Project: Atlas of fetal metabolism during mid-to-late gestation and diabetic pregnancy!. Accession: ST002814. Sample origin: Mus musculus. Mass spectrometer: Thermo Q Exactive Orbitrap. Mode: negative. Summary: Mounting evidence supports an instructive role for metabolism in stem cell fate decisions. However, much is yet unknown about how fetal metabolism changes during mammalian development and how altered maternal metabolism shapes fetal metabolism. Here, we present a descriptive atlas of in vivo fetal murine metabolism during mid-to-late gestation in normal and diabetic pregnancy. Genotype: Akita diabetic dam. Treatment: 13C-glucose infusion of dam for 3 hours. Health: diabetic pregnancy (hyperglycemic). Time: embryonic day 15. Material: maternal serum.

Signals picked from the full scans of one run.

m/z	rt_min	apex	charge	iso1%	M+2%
449.8319	19.99	1.2e4	-	-	-
366.8868	20.05	2.1e4	-	-	-
100.9959	20.05	2.1e4	-	-	-
386.8452	20.05	1.8e4	-	-	-
494.8297	20.05	1.8e4	-	-	-
229.9340	20.05	1.8e4	-	-	-
856.6697	20.05	1.6e4	-	-	-
477.8094	20.05	1.4e4	-	-	-
491.7997	20.05	1.3e4	-	-	-
146.9644	20.05	1.2e4	-	-	-
182.9909	20.11	1.0e5	-	-	-
472.8064	20.11	8.5e4	-	-	-
538.7777	20.11	6.6e4	-	-	-
522.8037	20.11	5.8e4	-	-	-
348.8734	20.11	5.1e4	-	-	-
394.8580	20.11	4.1e4	-	-	-
328.8868	20.11	4.0e4	-	-	-
268.9233	20.11	1.7e4	-	-	-
510.8029	20.11	1.7e4	-	-	-
440.8243	20.11	1.6e4	-	-	-
387.8426	20.11	1.6e4	-	-	-
433.8338	20.11	1.4e4	-	-	-
397.8443	20.11	1.3e4	-	-	-
422.8420	20.11	1.2e4	-	-	-
371.8679	20.11	1.2e4	-	-	-
184.9892	20.17	2.9e4	-	-	-
466.8016	20.17	2.6e4	-	-	-
352.8659	20.17	2.4e4	-	-	-
292.9074	20.17	2.2e4	-	-	-
750.7054	20.17	1.6e4	-	-	-
94.9820	20.17	1.5e4	-	-	-
598.7513	20.17	1.3e4	-	-	-
444.8206	20.17	1.3e4	-	-	-
253.9051	20.23	1.5e4	-	-	-
206.9161	20.23	1.5e4	-	-	-
540.7785	20.23	1.4e4	-	-	-
485.7961	20.23	1.3e4	-	-	-
470.8109	20.29	3.7e4	-	-	-
184.9335	20.29	3.6e4	-	-	-
404.8388	20.29	3.6e4	-	-	-
